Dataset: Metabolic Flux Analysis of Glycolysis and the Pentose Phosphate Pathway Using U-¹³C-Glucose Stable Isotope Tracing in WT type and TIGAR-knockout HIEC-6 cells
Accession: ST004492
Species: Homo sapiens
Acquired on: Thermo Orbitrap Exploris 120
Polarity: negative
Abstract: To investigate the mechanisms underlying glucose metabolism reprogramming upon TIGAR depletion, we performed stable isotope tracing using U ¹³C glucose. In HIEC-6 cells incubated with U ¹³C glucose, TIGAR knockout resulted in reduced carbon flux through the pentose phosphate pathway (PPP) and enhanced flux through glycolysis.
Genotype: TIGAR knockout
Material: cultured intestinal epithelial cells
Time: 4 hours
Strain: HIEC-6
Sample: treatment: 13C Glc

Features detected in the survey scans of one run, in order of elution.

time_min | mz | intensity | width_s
6.27 | 510.0018 | 1.8e5 | 4
6.27 | 818.9127 | 1.6e5 | 2
6.27 | 534.4476 | 1.6e5 | 2
6.27 | 830.3992 | 1.5e5 | 2
6.28 | 592.9958 | 8.2e5 | 4
6.28 | 527.9577 | 5.9e5 | 4
6.28 | 191.9838 | 5.7e5 | 4
6.28 | 527.9703 | 5.5e5 | 5
6.28 | 431.0389 | 4.3e5 | 4
6.28 | 545.4315 | 3.5e5 | 4
6.28 | 622.9270 | 3.1e5 | 5
6.28 | 256.8616 | 2.8e5 | 4
6.28 | 532.9872 | 2.3e5 | 5
6.28 | 397.9201 | 2.3e5 | 4
6.28 | 202.0262 | 1.6e5 | 5
6.28 | 547.4409 | 1.6e5 | 3
6.28 | 136.8919 | 1.4e6 | 2
6.28 | 426.0222 | 1.2e6 | 4
6.28 | 274.8722 | 9.5e5 | 4
6.28 | 296.8202 | 6.9e5 | 5
6.28 | 392.9033 | 5.6e5 | 4
6.28 | 191.0197 | 4.5e5 | 3
6.28 | 562.4072 | 4.0e5 | 3
6.28 | 265.9837 | 3.7e5 | 3
6.28 | 376.0227 | 2.7e5 | 9
6.28 | 547.9400 | 2.5e5 | 3
6.28 | 519.4814 | 2.1e5 | 2
6.28 | 203.0230 | 1.9e5 | 7
6.28 | 544.9323 | 1.9e5 | 2
6.28 | 263.9764 | 1.8e5 | 4
6.28 | 536.9559 | 1.6e5 | 2
6.28 | 264.4740 | 1.6e5 | 3
6.28 | 284.9195 | 1.6e5 | 7
6.29 | 584.8879 | 5.7e5 | 7
6.29 | 583.8902 | 2.7e5 | 6
6.29 | 565.9144 | 2.5e5 | 4
6.29 | 665.8996 | 1.8e5 | 5
6.29 | 829.8998 | 1.8e5 | 4
6.29 | 201.0255 | 1.2e6 | 5
6.30 | 532.9744 | 2.2e5 | 4
6.30 | 425.0807 | 7.9e5 | 4
6.30 | 659.8854 | 1.9e5 | 5
6.30 | 266.9090 | 1.8e5 | 7
6.30 | 96.9696 | 5.7e5 | 5
6.30 | 200.8512 | 3.4e5 | 7
6.30 | 229.0466 | 3.4e5 | 3
6.30 | 481.0003 | 2.8e5 | 4
6.30 | 346.9823 | 2.5e5 | 2
6.30 | 247.0572 | 1.6e5 | 3
6.31 | 316.7790 | 1.4e6 | 9
6.31 | 117.9287 | 1.2e6 | 4
6.31 | 176.8953 | 9.2e5 | 5
6.31 | 437.9915 | 2.1e5 | 2
6.32 | 338.0664 | 6.7e5 | 3
6.32 | 481.9979 | 3.6e5 | 4
6.32 | 277.8206 | 1.9e5 | 17
6.32 | 216.8611 | 2.1e5 | 10
6.33 | 201.0255 | 8.7e5 | 4
6.33 | 317.7792 | 5.1e5 | 9
6.33 | 199.8510 | 1.4e6 | 9
6.33 | 314.7846 | 2.5e5 | 9
6.33 | 216.8469 | 1.9e5 | 7
6.33 | 318.7777 | 1.8e5 | 7
6.33 | 216.8482 | 1.6e5 | 4
6.35 | 194.9096 | 2.7e5 | 2
6.35 | 132.9002 | 3.4e5 | 2
6.37 | 132.9002 | 3.2e5 | 1
6.37 | 134.0472 | 5.7e5 | 1
6.38 | 78.9590 | 6.8e5 | 5
6.38 | 261.0728 | 1.6e5 | 3
6.39 | 190.9859 | 2.1e5 | 7
6.39 | 340.7960 | 1.8e5 | 14
6.40 | 354.0612 | 7.4e5 | 2
6.40 | 99.9257 | 4.0e5 | 10
6.40 | 196.8949 | 3.5e5 | 3
6.41 | 132.9002 | 3.6e5 | 4
6.41 | 213.9083 | 2.0e5 | 15
6.42 | 176.8953 | 9.2e5 | 10
6.42 | 610.0900 | 2.6e5 | 2
6.43 | 201.0255 | 4.8e5 | 3
6.43 | 96.9696 | 4.5e5 | 2
6.44 | 158.9391 | 8.9e5 | 2
6.44 | 747.0852 | 1.6e5 | 3
6.44 | 742.0683 | 4.8e5 | 3
6.44 | 620.0201 | 2.3e5 | 3
6.46 | 216.8579 | 2.2e5 | 1
6.47 | 211.9292 | 1.7e5 | 12
6.48 | 236.9712 | 1.1e6 | 7
6.48 | 135.8948 | 8.1e5 | 3
6.49 | 78.9590 | 4.5e5 | 4
6.49 | 190.9860 | 2.4e5 | 7
6.49 | 233.8671 | 1.9e5 | 13
6.49 | 114.9341 | 7.3e5 | 11
6.50 | 191.9839 | 6.3e5 | 13
6.50 | 370.9227 | 2.1e5 | 12
6.51 | 117.9287 | 1.7e6 | 15
6.51 | 158.9391 | 8.9e5 | 2
6.51 | 78.9590 | 4.1e5 | 2
6.51 | 201.0255 | 3.5e5 | 2
6.51 | 194.9092 | 3.4e5 | 1
6.52 | 141.0169 | 8.5e5 | 15
6.52 | 238.9688 | 2.0e5 | 16
6.52 | 369.9249 | 2.0e5 | 9
6.52 | 235.9790 | 1.7e5 | 18
6.54 | 114.9343 | 7.2e5 | 1
6.55 | 192.9114 | 1.1e6 | 11
6.55 | 135.8948 | 8.2e5 | 6
6.57 | 132.9002 | 3.7e5 | 4
6.57 | 229.9299 | 1.6e5 | 15
6.57 | 117.9288 | 1.4e6 | 2
6.57 | 194.9010 | 1.7e5 | 5
6.58 | 190.9859 | 1.9e5 | 2
6.58 | 376.8568 | 1.8e5 | 5
6.58 | 199.8510 | 9.7e5 | 10
6.58 | 196.8948 | 8.7e5 | 1
6.58 | 316.8901 | 4.8e5 | 5
6.58 | 193.0263 | 2.9e5 | 1
6.59 | 176.8953 | 9.7e5 | 8
6.59 | 200.8512 | 2.5e5 | 16
6.59 | 340.9264 | 1.8e5 | 7
6.59 | 192.9114 | 1.0e6 | 6
6.60 | 691.0431 | 2.6e5 | 6
6.60 | 561.8607 | 2.1e5 | 8
6.60 | 201.0255 | 4.6e5 | 10
6.60 | 598.9021 | 3.2e5 | 7
6.61 | 117.9287 | 7.7e5 | 3
6.61 | 135.8948 | 5.7e5 | 2
6.61 | 689.0462 | 3.9e5 | 7
6.61 | 269.4357 | 2.9e5 | 5
6.61 | 554.1232 | 2.8e5 | 3
6.61 | 539.8788 | 1.2e6 | 6
6.61 | 362.9940 | 1.2e6 | 4
6.61 | 334.0263 | 5.2e5 | 4
6.61 | 538.8810 | 4.1e5 | 6
6.61 | 96.9696 | 3.9e5 | 20
6.61 | 427.8514 | 2.5e5 | 5
6.61 | 335.0297 | 1.9e5 | 4
6.61 | 692.0512 | 1.6e5 | 6
6.61 | 678.5546 | 1.5e5 | 5
6.62 | 306.0719 | 1.3e6 | 3
6.62 | 487.9780 | 6.5e5 | 4
6.62 | 402.9949 | 4.6e5 | 4
6.62 | 254.0782 | 3.6e5 | 3
6.62 | 544.8956 | 2.7e5 | 6
6.62 | 599.8998 | 2.6e5 | 6
6.62 | 74.2296 | 2.0e5 | 5
6.62 | 73.0295 | 1.9e5 | 123
6.62 | 333.0286 | 1.4e6 | 4
6.62 | 193.0264 | 1.1e6 | 2
6.62 | 306.0766 | 7.1e5 | 4
6.62 | 111.0088 | 6.5e5 | 3
6.62 | 128.0353 | 5.5e5 | 4
6.62 | 114.9493 | 4.1e5 | 4
6.62 | 159.9392 | 3.1e5 | 5
6.62 | 564.9518 | 2.9e5 | 4
6.62 | 113.0155 | 2.9e5 | 3
6.62 | 667.5639 | 2.9e5 | 4
6.62 | 363.9916 | 2.8e5 | 4
6.62 | 74.1187 | 2.0e5 | 4
6.62 | 196.0364 | 1.9e5 | 3
6.62 | 538.0217 | 1.7e5 | 4
6.62 | 307.0702 | 1.6e5 | 3
6.63 | 191.0197 | 1.6e6 | 4
6.63 | 272.0888 | 1.5e6 | 3
6.63 | 633.1266 | 1.5e6 | 4
6.63 | 615.1591 | 1.1e6 | 3
6.63 | 306.0670 | 6.2e5 | 3
6.63 | 338.0487 | 5.3e5 | 4
6.63 | 274.8723 | 4.7e5 | 4
6.63 | 168.9894 | 3.4e5 | 14
6.63 | 178.8843 | 3.4e5 | 4
6.63 | 307.0754 | 3.1e5 | 3
6.63 | 615.1457 | 3.0e5 | 2
6.63 | 112.0121 | 2.9e5 | 4
6.63 | 668.5641 | 2.7e5 | 4
6.63 | 350.8604 | 2.1e5 | 9
6.63 | 504.9430 | 2.1e5 | 5
6.63 | 669.5650 | 2.1e5 | 4
6.63 | 296.0634 | 2.0e5 | 3
6.63 | 120.0316 | 1.9e5 | 51
6.63 | 287.9211 | 1.8e5 | 4
6.63 | 679.0547 | 1.6e5 | 5
6.63 | 650.0947 | 1.6e5 | 2
6.63 | 232.9537 | 1.5e5 | 4
6.63 | 156.9446 | 1.5e5 | 5
6.63 | 281.0375 | 3.2e5 | 5
6.63 | 197.8950 | 3.1e5 | 4
6.63 | 603.4717 | 3.0e5 | 4
6.63 | 459.9124 | 2.7e5 | 5
6.63 | 194.9011 | 2.6e5 | 5
6.63 | 631.0588 | 2.4e5 | 4
6.63 | 380.9627 | 2.2e5 | 3
6.63 | 143.0462 | 2.2e5 | 3
6.63 | 246.9371 | 1.7e5 | 3
6.63 | 408.0117 | 1.7e5 | 3
6.63 | 604.4709 | 2.1e5 | 4
6.63 | 324.9145 | 1.7e5 | 5
6.64 | 193.0264 | 1.0e6 | 2
6.64 | 78.9590 | 8.4e5 | 5
6.64 | 361.9962 | 6.6e5 | 4
6.64 | 111.0200 | 3.6e5 | 8
6.64 | 133.0143 | 2.7e5 | 4
6.64 | 655.1089 | 2.6e5 | 5
6.64 | 649.1014 | 2.3e5 | 4
6.64 | 334.5322 | 1.5e5 | 2
6.65 | 114.9493 | 2.9e5 | 3
6.65 | 690.0444 | 4.9e5 | 6
6.65 | 442.0171 | 2.5e5 | 4
6.65 | 269.9104 | 2.2e5 | 3
6.66 | 199.8510 | 1.1e6 | 4
6.66 | 176.8953 | 9.1e5 | 2
6.66 | 388.8932 | 1.7e5 | 4
6.68 | 316.7791 | 4.6e5 | 7
6.69 | 117.9287 | 1.4e6 | 4
6.70 | 176.8953 | 9.7e5 | 4
6.70 | 135.8948 | 7.0e5 | 6
6.70 | 276.8205 | 5.5e5 | 7
6.70 | 78.9591 | 5.0e5 | 2
6.71 | 296.8293 | 2.7e5 | 7
6.71 | 317.7792 | 1.5e5 | 7
6.71 | 292.8367 | 4.2e5 | 7
6.72 | 200.8512 | 1.9e5 | 4
6.72 | 295.8311 | 1.1e6 | 8
6.73 | 236.9712 | 1.1e6 | 15
6.74 | 141.0169 | 8.1e5 | 9
6.74 | 132.9002 | 3.6e5 | 13
6.75 | 340.7960 | 1.9e5 | 9
6.75 | 117.9288 | 1.5e6 | 2
6.75 | 158.9391 | 8.4e5 | 1
6.76 | 200.8512 | 1.7e5 | 3
6.77 | 579.0271 | 6.0e5 | 4
6.77 | 99.9257 | 4.0e5 | 11
6.77 | 585.0472 | 1.1e6 | 4
6.77 | 173.1044 | 7.4e5 | 1
6.77 | 78.9590 | 3.6e5 | 10
6.77 | 590.0640 | 2.3e5 | 4
6.77 | 607.0292 | 1.9e5 | 3
6.77 | 176.8953 | 1.1e6 | 2
6.77 | 402.9949 | 3.0e5 | 4
6.78 | 158.9391 | 8.7e5 | 2
6.78 | 191.9839 | 5.5e5 | 13
6.78 | 201.0709 | 2.0e5 | 2
6.79 | 131.0826 | 9.4e5 | 2
6.79 | 194.9001 | 2.0e5 | 5
6.79 | 177.8953 | 1.9e5 | 12
6.80 | 114.9341 | 8.3e5 | 11
6.80 | 196.9045 | 3.4e5 | 30
6.80 | 177.9030 | 4.1e5 | 1
6.81 | 176.8953 | 1.4e6 | 3
6.81 | 158.9391 | 9.2e5 | 2
6.81 | 191.9839 | 5.4e5 | 1
6.82 | 194.9005 | 2.2e5 | 4
6.82 | 177.8952 | 2.1e5 | 2
6.82 | 131.0826 | 1.2e6 | 3
6.82 | 290.0431 | 3.6e5 | 8
6.82 | 255.1075 | 2.8e5 | 7
6.82 | 156.0779 | 1.6e5 | 6
6.83 | 194.9093 | 5.2e5 | 1
6.83 | 234.8722 | 2.1e5 | 19
6.83 | 284.9196 | 1.6e5 | 12
6.83 | 369.1979 | 1.6e5 | 4
6.84 | 135.8948 | 7.4e5 | 5
6.84 | 191.9839 | 6.2e5 | 4
6.84 | 289.0453 | 2.6e5 | 7
6.85 | 118.9269 | 5.2e5 | 16
6.85 | 196.9043 | 3.8e5 | 8
6.85 | 194.9004 | 2.4e5 | 4
6.85 | 270.8887 | 1.7e5 | 27
6.86 | 96.9696 | 2.4e5 | 33
6.87 | 176.8953 | 1.4e6 | 5
6.88 | 194.9004 | 2.1e5 | 5
6.88 | 194.9003 | 1.7e5 | 8
6.88 | 191.9839 | 6.0e5 | 2
6.91 | 141.0169 | 8.4e5 | 3
6.91 | 135.8950 | 6.6e5 | 2
6.91 | 201.0709 | 2.4e5 | 7
6.92 | 158.9391 | 9.2e5 | 8
6.92 | 99.9257 | 4.0e5 | 6
6.92 | 137.8918 | 2.4e5 | 12
6.92 | 141.0169 | 8.6e5 | 3
6.92 | 168.9893 | 3.7e5 | 13
6.92 | 201.0255 | 2.8e5 | 46
6.93 | 191.9839 | 5.7e5 | 2
6.94 | 199.8510 | 4.5e5 | 3
6.95 | 78.9590 | 2.4e5 | 26
6.96 | 176.8953 | 1.0e6 | 4
6.96 | 132.9002 | 3.3e5 | 5
6.97 | 296.8293 | 2.1e5 | 10
6.98 | 190.9860 | 2.4e5 | 24
6.98 | 236.9712 | 1.2e6 | 28
6.98 | 158.9391 | 8.7e5 | 3
6.99 | 218.8519 | 5.1e5 | 11
6.99 | 168.9893 | 3.1e5 | 2
6.99 | 276.8205 | 3.9e5 | 9
6.99 | 292.8367 | 3.6e5 | 9
7.00 | 370.9227 | 2.3e5 | 25
7.00 | 199.8510 | 5.2e5 | 8
7.01 | 316.7791 | 1.9e5 | 6
7.01 | 158.9391 | 8.1e5 | 2
7.01 | 132.9002 | 3.3e5 | 2
7.01 | 214.8593 | 9.8e5 | 11
7.01 | 137.8919 | 2.5e5 | 7
7.02 | 191.9839 | 6.0e5 | 9
7.02 | 145.0982 | 2.4e5 | 1
7.03 | 135.8948 | 6.7e5 | 3
7.04 | 238.9688 | 1.8e5 | 91
7.04 | 99.9257 | 4.2e5 | 7
7.04 | 369.9249 | 2.0e5 | 17
7.05 | 158.9391 | 9.7e5 | 1
7.06 | 201.0709 | 2.7e5 | 22
7.06 | 194.9001 | 2.1e5 | 4
7.07 | 158.9391 | 9.8e5 | 1
7.07 | 273.8831 | 6.2e5 | 62
7.07 | 176.8953 | 1.5e6 | 1
7.07 | 196.9028 | 7.5e5 | 17
7.09 | 132.9002 | 3.0e5 | 5
7.09 | 199.8510 | 2.3e5 | 4
7.10 | 192.9114 | 1.8e6 | 21
7.10 | 154.9474 | 2.3e5 | 12
7.10 | 238.9128 | 4.1e5 | 11
7.10 | 115.9207 | 2.8e5 | 6
7.10 | 238.8701 | 2.3e5 | 15
7.10 | 322.0581 | 6.8e5 | 10
7.10 | 408.1422 | 3.6e5 | 5
7.10 | 262.0369 | 2.9e5 | 9
7.11 | 236.9528 | 1.1e6 | 12
7.11 | 100.9336 | 3.5e5 | 5
7.11 | 407.1446 | 1.9e5 | 6
7.11 | 209.1547 | 1.6e5 | 66
7.11 | 99.9257 | 4.5e5 | 5
7.11 | 240.8707 | 3.1e5 | 61
7.11 | 177.8953 | 2.4e5 | 15
7.12 | 227.1013 | 2.4e5 | 8
7.12 | 176.8953 | 1.6e6 | 6
7.12 | 304.9790 | 5.7e5 | 19
7.12 | 284.9196 | 2.0e5 | 9
7.13 | 237.9528 | 1.9e5 | 12
7.14 | 118.9270 | 4.7e5 | 1
7.14 | 261.0391 | 2.9e5 | 10
7.14 | 321.0603 | 2.4e5 | 10
7.14 | 158.9391 | 9.4e5 | 6
7.14 | 99.9257 | 3.9e5 | 2
7.15 | 314.9302 | 2.2e5 | 12
7.15 | 118.9269 | 4.9e5 | 1
7.15 | 114.9341 | 9.3e5 | 11
7.17 | 177.9031 | 5.1e5 | 19
7.17 | 274.8800 | 2.3e5 | 17
7.17 | 158.9391 | 9.8e5 | 6
7.17 | 191.9839 | 5.6e5 | 32
7.17 | 118.9328 | 1.7e5 | 60
7.18 | 99.9257 | 4.3e5 | 7
7.18 | 137.8919 | 2.6e5 | 31
7.19 | 194.9093 | 4.4e5 | 1
7.19 | 194.9134 | 1.5e5 | 10
7.20 | 120.0316 | 1.8e5 | 115
7.20 | 145.0983 | 1.4e6 | 1
7.20 | 141.0169 | 7.0e5 | 6
7.20 | 118.9269 | 4.6e5 | 2
7.20 | 194.9007 | 2.3e5 | 5
7.20 | 194.9010 | 1.8e5 | 2
7.21 | 176.8953 | 1.3e6 | 1
7.21 | 118.9269 | 4.4e5 | 1
7.22 | 145.0983 | 1.2e6 | 4
7.22 | 132.9002 | 3.1e5 | 12
7.23 | 118.9269 | 4.4e5 | 3
7.24 | 199.8510 | 4.0e5 | 7
7.24 | 114.9341 | 7.4e5 | 1
7.26 | 176.8953 | 1.1e6 | 6
7.27 | 168.9894 | 3.9e5 | 12
7.28 | 158.9391 | 9.6e5 | 5
7.28 | 99.9257 | 4.1e5 | 7
7.28 | 217.0030 | 2.1e5 | 2
7.28 | 145.0983 | 6.6e5 | 5
7.28 | 196.9044 | 2.4e5 | 17
7.29 | 141.0169 | 7.9e5 | 6
7.29 | 114.9341 | 7.8e5 | 4
7.31 | 199.8510 | 4.6e5 | 4
7.31 | 168.9893 | 3.8e5 | 4
7.35 | 114.9342 | 7.2e5 | 3
7.35 | 158.9391 | 9.2e5 | 10
7.35 | 141.0169 | 7.6e5 | 8
7.36 | 168.9894 | 4.1e5 | 2
7.37 | 135.8948 | 6.9e5 | 2
7.37 | 292.8367 | 3.7e5 | 50
7.38 | 176.8953 | 7.3e5 | 3
7.38 | 114.9341 | 6.8e5 | 4
7.38 | 99.9257 | 3.6e5 | 2
7.39 | 194.9093 | 2.2e5 | 1
7.40 | 296.8293 | 2.3e5 | 47
7.40 | 168.9894 | 3.8e5 | 3
7.40 | 190.9860 | 2.1e5 | 12
7.41 | 295.8311 | 9.8e5 | 51
7.41 | 180.8421 | 1.6e5 | 89
7.42 | 236.9712 | 1.0e6 | 4
7.42 | 135.8948 | 7.3e5 | 2
7.43 | 218.8519 | 4.6e5 | 56
7.43 | 194.9093 | 2.0e5 | 2
7.44 | 276.8205 | 4.1e5 | 50
7.44 | 176.8953 | 7.0e5 | 4
7.46 | 141.0169 | 7.6e5 | 2
